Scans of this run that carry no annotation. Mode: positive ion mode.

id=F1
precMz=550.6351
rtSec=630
            peak_mz  relative abundance
=======================================
            95.0107                   7
           298.3533                   5
           494.0175                   6
           550.6282                 100
END

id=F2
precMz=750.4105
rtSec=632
            peak_mz  relative abundance
=======================================
           709.3812                 100
           710.3853                  40
           711.3813                  38
           712.3859                  12
           713.3812                   3
END

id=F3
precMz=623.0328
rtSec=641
            peak_mz  relative abundance
=======================================
           125.9966                   4
           204.9728                   4
           247.9356                   3
           248.9792                   4
           267.9391                   3
           269.9378                   4
           274.9279                   4
           285.9528                   3
           289.9462                   6
           290.9271                   5
           291.9372                   5
           309.9536                   3
           329.9573                   5
           331.9498                  10
           351.9626                   8
           353.9596                   6
           371.9657                   3
           393.9693                  32
           394.9789                   4
           395.9734                   6
           411.9852                   4
           413.9751                  20
           415.9703                  16
           416.9545                   4
           455.9867                  17
           457.9854                   7
           475.9931                  20
           477.9886                  26
           478.9868                   5
           494.0061                   3
           540.0057                 100
           541.0091                   9
           558.0165                  32
           559.0217                   3
           621.4102                   7
           623.0318                  91
END

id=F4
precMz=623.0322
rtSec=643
            peak_mz  relative abundance
=======================================
           185.9457                   4
           204.9754                   5
           245.9336                   5
           267.9454                   4
           269.9376                  10
           269.9933                   3
           271.9354                   4
           274.9319                   7
           287.9445                   6
           289.9445                  11
           290.9326                   7
           291.9356                   6
           309.9522                   4
           329.9579                   3
           331.9551                  17
           333.9517                   5
           351.9636                   7
           352.9407                   5
           353.9567                   6
           354.9429                   3
           373.9651                   5
           393.9692                  23
           395.9655                   5
           413.9777                  15
           415.9730                  14
           455.9811                  24
           457.9829                   7
           475.9922                  24
           476.9889                   3
           477.9921                  37
           540.0063                 100
           541.0094                  12
           558.0156                  36
           559.0270                   4
           602.0283                   4
           623.0356                  88
END

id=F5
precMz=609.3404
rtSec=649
            peak_mz  relative abundance
=======================================
           107.9679                   4
           170.9955                   5
           251.1654                   5
           282.2778                   4
           322.3084                   4
           341.0570                   4
           367.1777                   8
           547.4848                   4
           607.4163                   7
           607.5174                   5
           609.3384                 100
END

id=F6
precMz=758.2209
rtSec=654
            peak_mz  relative abundance
=======================================
           147.0692                   6
           149.0485                   6
           167.0565                  41
           168.0571                  12
           221.0840                   6
           225.0459                  16
           226.0392                   6
           239.0970                  56
           240.1007                   6
           241.1019                   5
           281.0526                  14
           285.0101                   6
           296.0983                   6
           299.0643                 100
           300.0638                  20
           301.0618                  10
           317.0598                   5
           341.0213                  10
           342.0087                   5
           344.9752                  10
           345.9813                  12
           355.0699                  49
           356.0710                   6
           357.0668                   5
           359.0266                  46
           360.0308                   9
           361.0255                   6
           373.0755                   5
           415.0402                  24
           416.0365                  11
           417.0375                  11
           429.0870                  16
           431.0836                  10
           476.0135                   9
           503.1068                   8
           505.1108                   7
END

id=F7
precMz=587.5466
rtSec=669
            peak_mz  relative abundance
=======================================
           111.1183                   5
           133.9751                   6
           193.0871                   4
           216.0736                   4
           226.0392                   4
           226.9982                   5
           309.1185                   4
           498.9841                   4
           585.3799                   4
           585.4297                   6
           587.5481                 100
END

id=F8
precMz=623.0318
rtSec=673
            peak_mz  relative abundance
=======================================
           125.9904                   7
           134.9979                   4
           135.9759                   4
           269.9379                   5
           274.9332                   7
           287.9484                   6
           289.9465                  10
           291.9385                  12
           309.9579                   7
           310.9925                   5
           329.9535                   7
           331.9515                  14
           333.9506                   9
           349.9650                   6
           351.9533                  11
           373.9648                   9
           391.9816                   5
           393.9710                  18
           394.9887                   6
           395.9747                   7
           413.9743                  16
           414.9641                   7
           415.9730                  17
           455.9827                  17
           456.9880                   6
           457.9779                   9
           475.9929                  32
           477.9918                  45
           478.9837                   7
           540.0056                 100
           540.9979                  12
           558.0187                  40
           559.0207                   5
           602.0247                   5
           621.4225                  14
           623.0324                  98
END

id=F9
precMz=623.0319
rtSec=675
            peak_mz  relative abundance
=======================================
           115.9646                   4
           125.9944                   4
           168.0003                   4
           243.9374                   4
           246.9871                   6
           287.9466                   6
           289.9464                   9
           309.9517                  10
           329.9490                   4
           331.9506                  10
           333.9484                   9
           349.9641                   6
           351.9603                  12
           352.9401                   5
           353.9551                   5
           393.9723                  22
           394.9739                   5
           395.9603                   7
           411.9831                   5
           413.9765                  12
           415.9687                  15
           455.9854                  17
           457.9856                   7
           475.9922                  20
           477.9917                  32
           478.9913                   5
           494.0173                   5
           540.0060                  91
           541.0063                  13
           558.0147                  36
           559.0108                   5
           602.0273                   6
           603.0356                   5
           620.4383                   5
           621.4162                   7
           623.0321                 100
END

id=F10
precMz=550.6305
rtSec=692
            peak_mz  relative abundance
=======================================
           115.9637                   6
           149.0125                   5
           266.1374                   4
           287.0963                   4
           298.3418                  10
           400.9910                   4
           412.0327                   5
           550.6264                 100
END

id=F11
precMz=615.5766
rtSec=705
            peak_mz  relative abundance
=======================================
           339.1098                   3
           615.5750                 100
END

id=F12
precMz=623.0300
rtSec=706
            peak_mz  relative abundance
=======================================
           117.9575                   6
           119.0153                   5
           125.9924                   9
           188.0315                   5
           225.1016                   5
           247.9322                   9
           254.9203                   6
           270.0001                   5
           270.9838                   5
           289.9379                   5
           309.9546                   9
           311.9420                   7
           329.9676                   6
           331.9527                  14
           351.9541                   8
           352.9485                   6
           353.9589                   6
           354.9377                   5
           391.9762                   5
           393.9722                  23
           411.9761                   6
           413.9734                  15
           415.9725                   7
           455.9847                  27
           456.9829                   5
           457.9871                   7
           475.9961                  23
           477.9867                  42
           494.0026                   6
           519.9954                   5
           540.0060                 100
           541.0119                  16
           558.0226                  35
           621.3332                   5
           621.4205                  12
           623.0350                  74
END

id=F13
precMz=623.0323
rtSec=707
            peak_mz  relative abundance
=======================================
           101.0711                   5
           125.9937                   8
           204.9761                   6
           206.9638                   5
           226.9510                   5
           245.9312                   6
           269.9331                   8
           289.9442                  12
           311.9484                   5
           329.9593                   7
           331.9558                   8
           351.9566                  30
           352.0284                   5
           352.9471                   9
           353.9534                   7
           354.9510                   5
           373.9640                   7
           393.9743                  18
           394.9771                  11
           395.9622                   5
           413.9761                  22
           415.9699                  24
           433.9805                   6
           435.9754                   7
           455.9885                  42
           456.9921                   7
           457.9892                  10
           475.9923                  32
           477.9978                  21
           478.9886                   8
           540.0048                  82
           541.0167                  10
           542.0102                   9
           558.0153                  29
           621.4210                  12
           623.0364                 100
END

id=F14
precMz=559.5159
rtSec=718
            peak_mz  relative abundance
=======================================
           172.9858                   6
           307.1844                   6
           505.3293                   6
           543.0057                   6
           557.4418                   6
           559.5152                 100
END

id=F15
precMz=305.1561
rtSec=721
            peak_mz  relative abundance
=======================================
           170.0280                   5
           212.2370                   9
           244.0939                   5
           249.1042                   7
           305.1557                 100
END

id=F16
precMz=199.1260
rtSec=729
            peak_mz  relative abundance
=======================================
            95.0647                   3
           109.0783                   2
           117.0256                   3
           120.0570                   3
           132.9597                   3
           132.9749                   3
           138.0621                   7
           139.0327                   5
           153.0501                   5
           153.0878                   3
           154.0567                   4
           158.0754                   3
           159.0556                   3
           159.0888                   2
           169.0409                   5
           169.0787                  20
           170.0479                   3
           170.0820                   6
           173.0347                   6
           181.1148                 100
           182.1153                  17
           183.1118                   6
           197.1575                   2
END

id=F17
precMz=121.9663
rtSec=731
            peak_mz  relative abundance
=======================================
           106.0686                  69
           107.0582                  67
           107.0739                 100
END

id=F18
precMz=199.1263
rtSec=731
            peak_mz  relative abundance
=======================================
            94.9440                   2
            97.0778                   2
           123.0365                   8
           138.0600                   3
           139.0305                   3
           139.0583                   2
           148.9780                   7
           150.9744                   2
           153.0507                   5
           153.0841                   6
           154.0586                   8
           155.0345                   2
           156.1745                   4
           169.0424                   4
           169.0783                  19
           173.0397                   6
           181.1157                 100
           182.1189                  14
           184.1103                   4
           199.1286                   2
END

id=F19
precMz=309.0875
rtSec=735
            peak_mz  relative abundance
=======================================
           121.9655                   8
           144.9799                   7
           146.9573                   8
           147.0778                   7
           165.9826                   4
           186.9906                  12
           188.0723                   5
           188.9891                   9
           196.9911                   5
           204.0186                  12
           204.8909                   5
           205.8926                   4
           206.0269                   9
           210.0054                   7
           218.8701                  10
           220.8835                   9
           227.0363                  16
           228.0204                  42
           228.8676                   5
           229.0158                  51
           230.0189                  20
           231.0144                  15
           236.8796                   7
           237.8849                   5
           241.1345                   4
           245.0439                  30
           247.0397                   6
           253.0361                   7
           268.0618                 100
           268.3005                   9
           269.0639                   6
           270.0613                  35
           284.0692                   4
           307.3119                   5
END

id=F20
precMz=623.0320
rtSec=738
            peak_mz  relative abundance
=======================================
           204.9711                   4
           269.9355                   4
           289.9438                   7
           290.9267                   5
           291.9381                   5
           329.9576                   5
           331.9520                  15
           333.9482                   6
           349.9650                   4
           351.9612                  10
           352.9422                   4
           353.9558                   6
           373.9664                   6
           393.9704                  23
           395.9664                   4
           413.9770                  19
           415.9722                  13
           455.9870                  21
           457.9789                   6
           475.9929                  19
           477.9879                  46
           540.0059                  97
           541.0090                  16
           558.0173                  31
           623.0315                 100
END

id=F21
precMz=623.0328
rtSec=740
            peak_mz  relative abundance
=======================================
           269.9354                   4
           289.9438                   7
           291.9374                   5
           331.9540                   9
           333.9479                   4
           351.9567                   7
           352.9454                   4
           353.9517                   4
           373.9639                   5
           393.9706                  17
           413.9760                  10
           415.9718                  11
           455.9893                  16
           457.9854                   4
           475.9923                  21
           477.9882                  33
           478.9885                   4
           540.0058                 100
           541.0087                   9
           558.0167                  31
           623.0323                  93
END

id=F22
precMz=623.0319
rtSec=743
            peak_mz  relative abundance
=======================================
           125.9897                   4
           269.9358                   4
           287.9473                   5
           289.9430                   6
           291.9377                   4
           329.9564                   4
           331.9535                  12
           351.9600                   7
           353.9556                   5
           373.9639                   4
           393.9714                  19
           395.9693                   4
           413.9755                  13
           415.9712                  14
           455.9867                  20
           457.9813                   5
           475.9927                  22
           477.9893                  39
           478.9856                   4
           540.0066                  97
           541.0085                  11
           558.0164                  30
           623.0320                 100
END

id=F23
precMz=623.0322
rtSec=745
            peak_mz  relative abundance
=======================================
           269.9375                   4
           289.9438                   6
           331.9529                  12
           351.9592                   7
           353.9549                   4
           373.9648                   5
           393.9699                  18
           413.9769                  14
           415.9736                  12
           455.9861                  20
           457.9821                   7
           475.9933                  20
           477.9891                  37
           540.0054                  87
           541.0098                  11
           558.0157                  35
           559.0214                   4
           623.0311                 100
END

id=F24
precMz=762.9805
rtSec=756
            peak_mz  relative abundance
=======================================
           226.8902                   6
           250.9398                   9
           258.8266                   5
           266.9065                  14
           282.8781                   9
           289.9307                   6
           413.9708                   6
           435.9842                   6
           477.9958                   6
           517.9965                   6
           522.1671                   7
           540.0080                  29
           564.0129                  13
           586.3678                   6
           598.0076                   9
           602.0189                  62
           603.0233                  12
           622.0286                  24
           625.5758                   6
           655.9606                   7
           676.9684                   6
           677.9630                  89
           678.9722                  18
           693.9669                   8
           694.9661                   7
           695.0349                   6
           695.9738                 100
           696.9762                  22
           705.9881                  14
           713.9784                   6
           718.9703                   5
           719.9573                  10
           721.9556                  42
           722.9487                   7
           739.9638                  58
           740.9702                  14
END

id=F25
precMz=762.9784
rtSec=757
            peak_mz  relative abundance
=======================================
           195.9139                   6
           202.8732                   5
           208.9657                   5
           219.0635                   5
           266.9120                  13
           311.9548                   9
           373.9572                   6
           393.9757                  11
           455.9932                   7
           486.9050                   5
           519.9952                   7
           522.0050                   6
           540.0052                  17
           541.0044                   5
           582.0154                   5
           602.0228                  65
           603.0291                  11
           622.0244                  16
           647.9501                   7
           675.9657                   7
           677.9661                  82
           678.9799                   8
           693.9584                  19
           695.9772                 100
           696.9813                  22
           697.9683                   5
           705.9836                   8
           711.9629                   7
           713.9926                  10
           718.9927                   8
           719.9863                   9
           721.9546                  56
           722.9728                  10
           737.9526                   8
           739.9597                  48
           740.9650                   9
END

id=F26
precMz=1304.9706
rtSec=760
            peak_mz  relative abundance
=======================================
           201.9894                   4
           230.8920                   4
           236.8770                   3
           308.9455                   5
           358.8890                   4
           622.0229                  15
           623.0593                   5
           683.9499                  14
           685.9494                  10
           701.9606                 100
           702.9653                  14
           703.9670                  34
           704.9635                   5
           705.9783                   9
           711.9587                   4
           713.9591                   7
           715.9739                   3
           723.9973                   5
           724.9797                   3
           739.9597                   3
           851.9053                   5
          1012.9995                   5
          1114.8260                   3
          1129.2701                   4
          1189.7916                   4
          1304.9675                  25
END

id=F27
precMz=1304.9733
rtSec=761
            peak_mz  relative abundance
=======================================
           282.8810                   5
           296.9167                   4
           303.8989                   3
           622.0211                  18
           623.0538                   4
           683.9501                  13
           685.9434                   9
           686.0040                   3
           701.9630                 100
           702.9626                  16
           703.9554                  38
           704.9770                   6
           705.9920                   3
           711.9662                   8
           713.9531                   4
           724.9809                   8
           851.9207                   4
          1064.7906                   3
          1193.1896                   5
          1304.9879                  19
END

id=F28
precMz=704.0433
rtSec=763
            peak_mz  relative abundance
=======================================
           102.9675                   5
           133.9514                   4
           250.9467                   6
           430.2011                   5
           511.7454                   5
           522.6648                   6
           540.0043                   4
           568.1194                   7
           582.0190                   6
           583.0137                   4
           602.0228                  19
           603.0176                   5
           606.6319                   4
           622.0363                   6
           644.0139                 100
           645.0201                  13
END

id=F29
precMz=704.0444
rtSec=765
            peak_mz  relative abundance
=======================================
           113.8738                   4
           266.9097                   9
           396.7299                   3
           518.0005                   4
           540.0032                   3
           580.2982                   4
           582.0214                   4
           602.0203                  17
           622.0265                  18
           644.0104                 100
           645.0133                  10
END

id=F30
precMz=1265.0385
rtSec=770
            peak_mz  relative abundance
=======================================
           283.9004                   3
           622.0307                  18
           625.0542                   3
           644.0106                 100
           645.0216                  14
           705.9768                   3
           790.6160                   3
           910.6476                   2
          1064.0005                   3
          1092.4652                   2
          1200.1017                   4
END

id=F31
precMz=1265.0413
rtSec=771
            peak_mz  relative abundance
=======================================
           210.9670                   3
           515.7098                   3
           622.0273                  24
           623.0410                   3
           644.0106                 100
           645.0141                  20
           646.0292                   4
           705.9884                   3
           735.1062                   3
           802.5004                   3
           922.0356                   3
           978.6879                   4
END

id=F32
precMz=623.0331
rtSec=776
            peak_mz  relative abundance
=======================================
           287.9468                   4
           289.9429                   6
           290.9274                   4
           291.9376                   4
           331.9534                  11
           351.9604                   9
           353.9574                   5
           373.9640                   4
           393.9702                  20
           395.9651                   4
           413.9760                  13
           415.9729                  13
           455.9867                  17
           457.9838                   5
           475.9930                  21
           477.9889                  37
           478.9835                   4
           540.0045                  95
           541.0092                  11
           558.0163                  32
           623.0308                 100
END

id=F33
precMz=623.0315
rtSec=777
            peak_mz  relative abundance
=======================================
           287.9475                   5
           289.9431                   7
           291.9389                   4
           331.9538                  11
           351.9594                   8
           353.9571                   4
           393.9701                  21
           395.9649                   4
           413.9767                  12
           415.9719                  12
           455.9870                  18
           457.9823                   7
           475.9938                  20
           477.9900                  36
           478.9876                   4
           540.0061                  95
           541.0083                  10
           558.0172                  31
           623.0319                 100
END

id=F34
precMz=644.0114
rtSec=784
            peak_mz  relative abundance
=======================================
           435.9888                   6
           455.9846                   5
           538.0129                   5
           540.0004                   8
           582.0029                   7
           602.0180                  36
           604.0223                   8
           644.0109                 100
END

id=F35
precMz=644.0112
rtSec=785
            peak_mz  relative abundance
=======================================
           183.9682                   6
           290.9917                   5
           351.0078                   5
           500.2044                   6
           540.0208                   8
           541.9983                   9
           602.0228                  39
           604.0125                   6
           644.0098                 100
END

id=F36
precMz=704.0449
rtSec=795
            peak_mz  relative abundance
=======================================
           540.0138                   4
           582.0101                   9
           602.0214                  19
           644.0131                 100
           645.0244                  17
           685.9755                   6
END

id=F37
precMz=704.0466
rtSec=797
            peak_mz  relative abundance
=======================================
           582.0117                   5
           602.0185                  23
           622.0381                   7
           644.0090                 100
           645.0131                  18
           677.9893                   5
           697.9809                   4
END

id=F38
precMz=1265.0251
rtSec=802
            peak_mz  relative abundance
=======================================
           156.0458                   4
           164.9315                   4
           622.0312                  11
           644.0098                 100
           645.0150                  16
           646.0232                   4
           971.7047                   4
          1116.4772                   5
END

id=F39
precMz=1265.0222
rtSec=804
            peak_mz  relative abundance
=======================================
           316.9015                   4
           413.2641                   4
           622.0249                  16
           623.0504                   4
           644.0128                 100
           644.9952                  13
           995.6985                   4
END

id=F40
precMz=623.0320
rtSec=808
            peak_mz  relative abundance
=======================================
           269.9368                   5
           289.9424                   5
           291.9405                   5
           331.9529                  12
           351.9594                   8
           353.9544                   5
           393.9693                  21
           413.9763                  13
           415.9721                  14
           455.9863                  21
           457.9834                   6
           475.9927                  21
           477.9889                  37
           540.0052                 100
           541.0070                  11
           558.0164                  32
           623.0313                 100
END

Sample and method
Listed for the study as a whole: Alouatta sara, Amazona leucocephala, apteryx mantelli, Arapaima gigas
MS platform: maXis
Sample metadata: extract: methanol, 6x diluted; method: Kinetex Polar C18, qTOF maXis, positive mode
Study: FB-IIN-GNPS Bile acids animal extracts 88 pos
